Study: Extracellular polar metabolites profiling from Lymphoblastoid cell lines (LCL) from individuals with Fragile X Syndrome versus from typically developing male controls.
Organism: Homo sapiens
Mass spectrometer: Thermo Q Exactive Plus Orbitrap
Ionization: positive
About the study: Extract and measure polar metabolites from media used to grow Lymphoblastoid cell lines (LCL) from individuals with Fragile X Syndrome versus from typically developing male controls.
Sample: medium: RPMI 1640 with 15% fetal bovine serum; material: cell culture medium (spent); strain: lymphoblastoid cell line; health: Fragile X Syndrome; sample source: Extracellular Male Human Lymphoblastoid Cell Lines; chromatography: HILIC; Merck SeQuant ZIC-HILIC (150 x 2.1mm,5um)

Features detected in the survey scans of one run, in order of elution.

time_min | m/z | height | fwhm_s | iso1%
12.57 | 358.200 | 1.7e5 | 15 | -
12.57 | 289.053 | 7.1e4 | 18 | -
12.57 | 235.080 | 4.0e4 | 28 | -
12.57 | 164.128 | 3.6e4 | 16 | -
12.57 | 399.156 | 3.5e4 | 12 | -
12.57 | 276.054 | 2.8e4 | 16 | -
12.57 | 108.056 | 2.7e4 | 42 | -
12.60 | 101.108 | 9.0e4 | 23 | -
12.60 | 135.080 | 3.7e4 | 75 | -
12.60 | 249.067 | 3.6e4 | 22 | -
12.60 | 245.057 | 3.6e4 | 22 | -
12.60 | 170.154 | 3.5e4 | 20 | -
12.60 | 198.124 | 2.8e4 | 26 | -
12.60 | 164.107 | 2.7e4 | 18 | -
12.60 | 237.196 | 2.3e4 | 9 | -
12.60 | 410.960 | 2.2e4 | 12 | -
12.62 | 246.181 | 2.4e5 | 17 | -
12.62 | 250.051 | 1.6e5 | 29 | -
12.62 | 359.163 | 1.2e5 | 16 | -
12.62 | 112.076 | 1.1e5 | 28 | -
12.62 | 209.075 | 6.5e4 | 26 | -
12.62 | 322.991 | 5.0e4 | 22 | -
12.62 | 349.138 | 4.9e4 | 13 | -
12.62 | 207.050 | 4.6e4 | 19 | -
12.62 | 185.069 | 4.2e4 | 12 | -
12.62 | 297.041 | 4.1e4 | 26 | -
12.62 | 368.221 | 4.1e4 | 12 | -
12.62 | 479.122 | 3.7e4 | 12 | -
12.62 | 137.082 | 3.1e4 | 10 | -
12.62 | 315.187 | 3.0e4 | 9 | -
12.62 | 85.065 | 2.7e4 | 17 | -
12.62 | 74.091 | 2.7e4 | 7 | -
12.62 | 121.040 | 2.6e4 | 15 | -
12.62 | 133.101 | 2.4e4 | 13 | -
12.62 | 236.149 | 2.4e4 | 9 | -
12.65 | 311.035 | 1.4e5 | 22 | -
12.65 | 244.059 | 7.8e4 | 25 | -
12.65 | 130.082 | 7.3e4 | 9 | -
12.65 | 371.119 | 5.8e4 | 15 | -
12.65 | 225.014 | 4.3e4 | 23 | -
12.65 | 150.027 | 3.2e4 | 26 | -
12.65 | 244.023 | 3.0e4 | 13 | -
12.65 | 157.080 | 2.3e4 | 20 | -
12.67 | 173.128 | 5.5e4 | 20 | -
12.67 | 174.124 | 5.4e4 | 16 | -
12.67 | 168.123 | 3.7e4 | 15 | -
12.67 | 337.170 | 3.1e4 | 13 | -
12.67 | 340.267 | 2.3e4 | 15 | -
12.67 | 155.047 | 2.3e4 | 10 | -
12.69 | 130.032 | 3.7e4 | 19 | -
12.69 | 243.025 | 3.7e4 | 12 | -
12.69 | 147.065 | 3.4e4 | 76 | -
12.69 | 181.133 | 2.7e4 | 20 | -
12.72 | 313.175 | 3.2e4 | 12 | -
12.72 | 130.164 | 3.1e4 | 29 | -
12.74 | 485.289 | 3.2e4 | 23 | -
12.74 | 197.153 | 2.6e4 | 13 | -
12.74 | 240.142 | 2.3e4 | 10 | -
12.74 | 164.120 | 2.3e4 | 16 | -
12.74 | 120.972 | 2.3e4 | 9 | -
12.77 | 113.060 | 3.3e4 | 48 | -
12.77 | 242.907 | 2.4e4 | 15 | -
12.79 | 180.904 | 3.6e4 | 13 | -
12.79 | 184.889 | 3.3e4 | 16 | -
12.79 | 87.044 | 3.2e4 | 12 | -
12.79 | 223.169 | 2.6e4 | 12 | -
12.79 | 75.103 | 2.1e4 | 9 | -
12.82 | 157.108 | 6.4e4 | 7 | -
12.82 | 154.922 | 3.2e4 | 9 | -
12.82 | 162.907 | 2.8e4 | 12 | -
12.84 | 186.008 | 4.1e4 | 79 | -
12.84 | 286.237 | 4.1e4 | 86 | -
12.84 | 130.154 | 3.7e4 | 17 | -
12.84 | 123.092 | 3.4e4 | 38 | -
12.84 | 760.219 | 3.0e4 | 17 | -
12.84 | 195.138 | 2.9e4 | 22 | -
12.84 | 186.944 | 2.7e4 | 16 | -
12.86 | 74.102 | 2.5e4 | 12 | -
12.86 | 162.076 | 2.5e4 | 15 | -
12.89 | 163.075 | 6.1e4 | 92 | -
12.89 | 214.099 | 3.9e4 | 12 | -
12.91 | 339.041 | 6.0e4 | 45 | -
12.91 | 88.095 | 4.6e4 | 96 | -
12.91 | 140.071 | 3.8e4 | 22 | -
12.91 | 210.196 | 3.4e4 | 19 | -
12.91 | 252.144 | 3.0e4 | 34 | -
12.94 | 325.047 | 4.4e4 | 9 | -
12.94 | 188.110 | 4.4e4 | 73 | -
12.94 | 74.103 | 2.8e4 | 10 | -
12.96 | 175.125 | 3.6e5 | 12 | -
12.96 | 107.071 | 4.0e4 | 96 | -
12.96 | 234.185 | 3.9e4 | 36 | -
12.99 | 317.059 | 1.5e5 | 39 | -
12.99 | 220.133 | 4.6e4 | 163 | -
12.99 | 180.102 | 3.6e4 | 20 | -
12.99 | 255.016 | 3.3e4 | 12 | -
13.01 | 180.074 | 1.2e5 | 30 | -
13.01 | 171.145 | 4.9e4 | 9 | -
13.01 | 150.091 | 4.6e4 | 77 | -
13.03 | 491.171 | 1.0e5 | 22 | -
13.03 | 427.132 | 8.3e4 | 26 | -
13.03 | 124.041 | 7.8e4 | 38 | -
13.03 | 388.201 | 4.0e4 | 14 | -
13.03 | 166.097 | 3.8e4 | 52 | -
13.03 | 205.086 | 3.7e4 | 20 | -
13.03 | 212.212 | 3.6e4 | 28 | -
13.06 | 98.097 | 3.3e5 | 70 | -
13.06 | 350.234 | 2.3e5 | 14 | -
13.06 | 175.192 | 1.3e5 | 13 | -
13.06 | 387.210 | 1.3e5 | 19 | -
13.06 | 741.414 | 8.9e4 | 12 | -
13.06 | 220.086 | 6.7e4 | 28 | -
13.06 | 175.078 | 5.4e4 | 28 | -
13.06 | 513.153 | 4.7e4 | 9 | -
13.06 | 178.126 | 4.4e4 | 26 | -
13.06 | 202.107 | 3.9e4 | 32 | -
13.06 | 105.034 | 3.2e4 | 9 | -
13.08 | 545.325 | 1.5e5 | 13 | -
13.08 | 523.341 | 1.5e5 | 13 | 29
13.08 | 74.095 | 1.1e5 | 38 | -
13.08 | 98.060 | 9.9e4 | 30 | -
13.08 | 719.434 | 9.0e4 | 13 | -
13.08 | 273.063 | 6.0e4 | 28 | -
13.08 | 220.106 | 5.8e4 | 22 | -
13.08 | 201.134 | 4.9e4 | 23 | -
13.08 | 449.155 | 3.7e4 | 13 | -
13.08 | 73.063 | 3.4e4 | 20 | -
13.08 | 142.097 | 2.8e4 | 14 | -
13.11 | 157.108 | 3.7e5 | 26 | -
13.11 | 567.306 | 1.5e5 | 12 | -
13.11 | 272.065 | 8.0e4 | 32 | -
13.11 | 235.056 | 7.3e4 | 29 | -
13.11 | 428.129 | 7.0e4 | 26 | -
13.11 | 589.287 | 6.3e4 | 17 | -
13.11 | 130.100 | 4.6e4 | 13 | -
13.11 | 146.165 | 4.6e4 | 19 | -
13.11 | 396.227 | 4.3e4 | 14 | -
13.11 | 643.300 | 4.2e4 | 14 | -
13.11 | 361.150 | 4.2e4 | 13 | -
13.11 | 187.038 | 3.9e4 | 22 | -
13.11 | 469.189 | 3.8e4 | 12 | -
13.11 | 610.183 | 3.7e4 | 30 | -
13.11 | 449.113 | 3.6e4 | 17 | -
13.11 | 148.087 | 2.6e4 | 13 | -
13.13 | 179.090 | 3.7e5 | 29 | -
13.13 | 405.150 | 2.5e5 | 23 | -
13.13 | 406.147 | 1.6e5 | 19 | -
13.13 | 213.074 | 1.4e5 | 26 | -
13.13 | 415.176 | 1.3e5 | 26 | -
13.13 | 238.114 | 1.1e5 | 28 | -
13.13 | 138.055 | 9.3e4 | 23 | -
13.13 | 407.145 | 9.2e4 | 22 | -
13.13 | 172.097 | 5.7e4 | 7 | -
13.13 | 157.145 | 5.4e4 | 16 | -
13.13 | 154.123 | 4.8e4 | 22 | -
13.13 | 665.281 | 4.7e4 | 16 | -
13.13 | 471.137 | 4.7e4 | 20 | -
13.13 | 114.105 | 4.5e4 | 80 | -
13.13 | 408.188 | 4.5e4 | 26 | -
13.13 | 579.260 | 4.4e4 | 7 | -
13.15 | 114.103 | 2.1e5 | 23 | -
13.15 | 393.181 | 6.9e4 | 26 | -
13.15 | 601.242 | 4.9e4 | 20 | -
13.18 | 372.216 | 2.2e5 | 19 | -
13.18 | 175.143 | 1.7e5 | 28 | -
13.18 | 131.129 | 1.4e5 | 32 | -
13.18 | 159.100 | 5.3e4 | 61 | -
13.18 | 186.008 | 5.2e4 | 22 | -
13.18 | 237.081 | 5.1e4 | 38 | -
13.18 | 254.092 | 4.5e4 | 23 | -
13.18 | 235.098 | 3.8e4 | 29 | -
13.18 | 212.212 | 3.5e4 | 104 | -
13.18 | 142.142 | 3.1e4 | 17 | -
13.20 | 175.096 | 1.7e5 | 10 | -
13.20 | 175.194 | 1.6e5 | 22 | -
13.20 | 295.077 | 4.4e4 | 33 | -
13.20 | 255.016 | 3.9e4 | 16 | -
13.20 | 196.091 | 3.4e4 | 7 | -
13.20 | 611.269 | 3.0e4 | 7 | -
13.23 | 138.066 | 4.8e4 | 102 | -
13.23 | 280.162 | 4.1e4 | 14 | -
13.23 | 429.127 | 3.6e4 | 16 | -
13.23 | 83.050 | 3.2e4 | 7 | -
13.25 | 231.038 | 5.0e4 | 28 | -
13.25 | 165.102 | 3.6e4 | 10 | -
13.25 | 169.097 | 2.5e4 | 15 | -
13.27 | 175.131 | 2.5e5 | 17 | -
13.27 | 198.098 | 4.7e4 | 25 | -
13.27 | 254.018 | 4.2e4 | 20 | -
13.27 | 186.196 | 4.0e4 | 58 | -
13.27 | 166.064 | 3.6e4 | 142 | -
13.30 | 241.064 | 1.0e5 | 38 | -
13.30 | 253.020 | 8.6e4 | 35 | -
13.30 | 192.138 | 3.9e4 | 12 | -
13.30 | 214.099 | 3.0e4 | 17 | -
13.30 | 168.102 | 2.8e4 | 10 | -
13.32 | 74.095 | 8.6e4 | 23 | -
13.32 | 259.075 | 7.2e4 | 20 | -
13.35 | 293.012 | 3.6e4 | 19 | -
13.35 | 99.100 | 3.4e4 | 10 | -
13.35 | 284.206 | 2.7e4 | 13 | -
13.37 | 156.149 | 5.4e4 | 44 | -
13.37 | 325.047 | 4.9e4 | 16 | -
13.37 | 175.195 | 3.9e4 | 10 | -
13.37 | 88.095 | 3.7e4 | 173 | -
13.40 | 842.443 | 6.6e4 | 12 | -
13.40 | 150.055 | 3.5e4 | 10 | -
13.40 | 132.077 | 2.8e4 | 17 | -
13.42 | 129.113 | 5.8e4 | 35 | -
13.42 | 102.066 | 2.8e4 | 12 | -
13.42 | 209.153 | 2.4e4 | 10 | -
13.44 | 79.022 | 3.2e4 | 25 | -
13.47 | 158.081 | 2.8e4 | 64 | -
13.49 | 174.112 | 2.6e4 | 12 | -
13.52 | 179.126 | 2.4e4 | 20 | -
13.52 | 156.987 | 2.3e4 | 17 | -
13.54 | 160.181 | 3.1e4 | 15 | -
13.54 | 280.162 | 2.4e4 | 15 | -
13.57 | 190.138 | 1.1e5 | 18 | -
13.57 | 244.097 | 5.1e4 | 31 | -
13.57 | 211.116 | 2.7e4 | 16 | -
13.57 | 160.152 | 2.3e4 | 12 | -
13.59 | 519.370 | 3.0e4 | 20 | -
13.59 | 240.142 | 2.3e4 | 15 | -
13.61 | 124.041 | 7.3e4 | 31 | -
13.64 | 154.109 | 4.4e4 | 64 | -
13.64 | 144.113 | 3.9e4 | 19 | -
13.64 | 188.107 | 2.6e4 | 12 | -
13.66 | 164.128 | 3.4e4 | 41 | -
13.66 | 126.103 | 2.5e4 | 12 | -
13.69 | 145.108 | 1.0e5 | 54 | -
13.69 | 262.906 | 5.0e4 | 58 | -
13.69 | 203.006 | 5.0e4 | 161 | -
13.69 | 192.175 | 2.7e4 | 19 | -
13.69 | 153.139 | 2.3e4 | 7 | -
13.71 | 134.060 | 2.2e4 | 16 | -
13.74 | 172.146 | 2.4e4 | 15 | -
13.76 | 236.957 | 5.8e4 | 60 | -
13.76 | 216.878 | 4.0e4 | 56 | -
13.76 | 215.158 | 3.3e4 | 25 | -
13.79 | 183.974 | 2.6e4 | 20 | -
13.79 | 206.139 | 2.6e4 | 12 | -
13.81 | 124.041 | 6.3e4 | 25 | -
13.81 | 131.081 | 2.4e4 | 15 | -
13.81 | 142.142 | 2.1e4 | 25 | -
13.83 | 148.087 | 3.5e4 | 20 | -
13.83 | 170.092 | 3.4e4 | 61 | -
13.83 | 108.081 | 3.0e4 | 60 | -
13.83 | 123.092 | 2.8e4 | 47 | -
13.83 | 201.160 | 2.5e4 | 41 | -
13.83 | 150.055 | 2.5e4 | 34 | -
13.83 | 206.190 | 2.3e4 | 12 | -
13.83 | 133.134 | 2.3e4 | 20 | -
13.86 | 130.164 | 3.7e4 | 18 | -
13.86 | 79.022 | 3.0e4 | 13 | -
13.86 | 313.175 | 2.8e4 | 44 | -
13.86 | 196.091 | 2.6e4 | 26 | -
13.86 | 280.162 | 2.4e4 | 13 | -
13.88 | 213.094 | 2.5e4 | 9 | -
13.88 | 140.971 | 2.5e4 | 13 | -
13.91 | 83.061 | 3.6e5 | 163 | -
13.91 | 201.972 | 3.2e4 | 72 | -
13.91 | 123.081 | 3.1e4 | 19 | -
13.91 | 214.099 | 2.8e4 | 63 | -
13.91 | 149.096 | 2.8e4 | 7 | -
13.91 | 284.888 | 2.6e4 | 26 | -
13.91 | 164.128 | 2.5e4 | 42 | -
13.93 | 88.078 | 3.3e4 | 6 | -
13.96 | 130.154 | 4.2e4 | 76 | -
13.98 | 162.076 | 4.5e4 | 67 | -
13.98 | 102.067 | 2.8e4 | 23 | -
13.98 | 97.065 | 2.6e4 | 10 | -
13.98 | 137.984 | 2.3e4 | 19 | -
14.00 | 165.102 | 3.2e4 | 59 | -
14.00 | 137.946 | 3.0e4 | 19 | -
14.00 | 168.065 | 2.9e4 | 31 | -
14.00 | 155.081 | 2.7e4 | 35 | -
14.03 | 223.954 | 3.6e4 | 162 | -
14.03 | 180.904 | 3.4e4 | 37 | -
14.03 | 133.101 | 3.4e4 | 105 | -
14.03 | 113.103 | 2.7e4 | 38 | -
14.03 | 198.112 | 2.5e4 | 19 | -
14.03 | 212.085 | 2.1e4 | 6 | -
14.05 | 74.095 | 8.6e4 | 37 | -
14.05 | 237.954 | 4.0e4 | 107 | -
14.05 | 139.075 | 2.7e4 | 12 | -
14.05 | 184.169 | 2.7e4 | 42 | -
14.05 | 179.126 | 2.6e4 | 18 | -
14.05 | 134.060 | 1.7e4 | 9 | -
14.08 | 155.047 | 3.6e4 | 76 | -
14.08 | 138.102 | 2.8e4 | 18 | -
14.08 | 232.169 | 2.8e4 | 25 | -
14.08 | 108.056 | 2.6e4 | 67 | -
14.08 | 213.148 | 2.2e4 | 19 | -
14.10 | 175.131 | 2.5e4 | 23 | -
14.10 | 197.153 | 2.3e4 | 12 | -
14.13 | 124.041 | 6.9e4 | 26 | -
14.13 | 130.164 | 3.6e4 | 28 | -
14.13 | 279.101 | 2.9e4 | 12 | -
14.13 | 86.084 | 2.5e4 | 15 | -
14.13 | 256.870 | 1.9e4 | 12 | -
14.15 | 150.112 | 3.1e4 | 25 | -
14.15 | 154.097 | 2.7e4 | 13 | -
14.15 | 188.092 | 2.5e4 | 20 | -
14.15 | 297.960 | 2.4e4 | 20 | -
14.15 | 162.929 | 2.4e4 | 25 | -
14.15 | 104.037 | 2.4e4 | 38 | -
14.15 | 153.077 | 2.1e4 | 18 | -
14.20 | 152.100 | 2.7e4 | 29 | -
14.20 | 220.206 | 2.4e4 | 32 | -
14.22 | 124.059 | 3.6e4 | 35 | -
14.25 | 174.131 | 3.5e4 | 70 | -
14.25 | 251.200 | 2.4e4 | 29 | -
14.25 | 178.107 | 2.1e4 | 10 | -
14.25 | 122.060 | 1.9e4 | 16 | -
14.25 | 128.101 | 1.9e4 | 9 | -
14.27 | 220.894 | 3.8e4 | 34 | -
14.27 | 206.067 | 3.0e4 | 139 | -
14.27 | 125.096 | 1.9e4 | 10 | -
14.30 | 137.082 | 2.6e4 | 45 | -
14.30 | 158.992 | 2.5e4 | 48 | -
14.30 | 98.080 | 2.3e4 | 23 | -
14.30 | 268.176 | 2.2e4 | 26 | -
14.30 | 119.040 | 2.1e4 | 35 | -
14.32 | 244.902 | 2.1e4 | 12 | -
14.37 | 200.164 | 2.5e4 | 32 | -
14.37 | 142.142 | 1.8e4 | 10 | -
14.39 | 138.102 | 3.3e4 | 26 | -
14.39 | 107.086 | 3.0e4 | 22 | -
14.39 | 284.888 | 2.9e4 | 9 | -
14.39 | 210.196 | 2.1e4 | 12 | -
14.39 | 261.121 | 1.7e4 | 12 | -
14.42 | 124.041 | 6.0e4 | 23 | -
14.42 | 186.196 | 3.0e4 | 120 | -
14.42 | 110.097 | 2.8e4 | 25 | -
14.42 | 236.164 | 2.7e4 | 15 | -
14.42 | 132.166 | 2.6e4 | 18 | -
14.42 | 172.146 | 2.5e4 | 19 | -
14.42 | 610.183 | 2.1e4 | 15 | -
14.44 | 230.175 | 2.9e4 | 16 | -
14.44 | 235.080 | 2.7e4 | 18 | -
14.44 | 155.081 | 2.7e4 | 37 | -
14.47 | 373.321 | 2.6e4 | 50 | -
14.47 | 136.112 | 2.5e4 | 25 | -
14.47 | 251.185 | 2.3e4 | 22 | -
14.47 | 519.370 | 2.3e4 | 23 | -
14.47 | 236.149 | 2.2e4 | 9 | -
14.47 | 200.012 | 2.0e4 | 13 | -
14.47 | 131.070 | 2.0e4 | 20 | -
14.47 | 137.984 | 1.8e4 | 15 | -
14.49 | 221.892 | 2.7e4 | 26 | -
14.49 | 172.112 | 2.1e4 | 28 | -
14.49 | 429.278 | 2.0e4 | 9 | -
14.49 | 181.014 | 2.0e4 | 23 | -
14.52 | 183.101 | 2.6e4 | 16 | -
14.52 | 150.102 | 2.5e4 | 12 | -
14.52 | 213.094 | 2.2e4 | 18 | -
14.54 | 114.104 | 2.6e4 | 19 | -
14.54 | 162.112 | 2.2e4 | 18 | -
14.54 | 115.954 | 2.1e4 | 23 | -
14.54 | 185.117 | 2.1e4 | 7 | -
14.57 | 121.101 | 2.2e4 | 15 | -
14.59 | 179.091 | 2.9e4 | 18 | -
14.59 | 184.170 | 2.6e4 | 44 | -
14.59 | 141.091 | 2.5e4 | 15 | -
14.61 | 280.162 | 3.1e4 | 50 | -
14.61 | 134.071 | 2.3e4 | 7 | -
14.64 | 198.112 | 3.0e4 | 23 | -
14.66 | 102.066 | 3.1e4 | 37 | -
14.66 | 199.169 | 2.5e4 | 12 | -
14.66 | 74.101 | 2.4e4 | 10 | -
14.66 | 236.149 | 2.3e4 | 15 | -
14.66 | 170.154 | 2.1e4 | 21 | -
14.69 | 114.104 | 2.8e4 | 28 | -
14.69 | 175.131 | 2.4e4 | 10 | -
14.69 | 111.020 | 2.2e4 | 20 | -
14.69 | 610.183 | 2.0e4 | 25 | -
14.71 | 236.164 | 2.4e4 | 15 | -
14.71 | 136.062 | 2.3e4 | 19 | -
14.74 | 210.196 | 2.7e4 | 25 | -
14.74 | 268.176 | 2.6e4 | 28 | -
14.74 | 171.157 | 2.1e4 | 10 | -
14.76 | 127.074 | 2.3e4 | 15 | -
14.79 | 130.164 | 3.6e4 | 13 | -
14.79 | 279.101 | 3.0e4 | 38 | -
14.79 | 760.218 | 2.8e4 | 44 | -
14.79 | 186.185 | 2.2e4 | 13 | -
14.79 | 198.124 | 2.0e4 | 35 | -
14.81 | 157.108 | 4.7e4 | 42 | -
14.81 | 230.175 | 2.5e4 | 16 | -
14.81 | 84.064 | 1.9e4 | 26 | -
14.83 | 214.099 | 3.1e4 | 51 | -
14.83 | 160.152 | 2.2e4 | 10 | -
14.83 | 154.109 | 2.1e4 | 21 | -
14.86 | 124.041 | 7.5e4 | 31 | -
14.86 | 211.096 | 2.8e4 | 23 | -
14.86 | 297.960 | 2.1e4 | 15 | -
14.88 | 141.091 | 2.6e4 | 13 | -
14.88 | 199.996 | 2.5e4 | 35 | -
14.88 | 258.939 | 2.5e4 | 13 | -
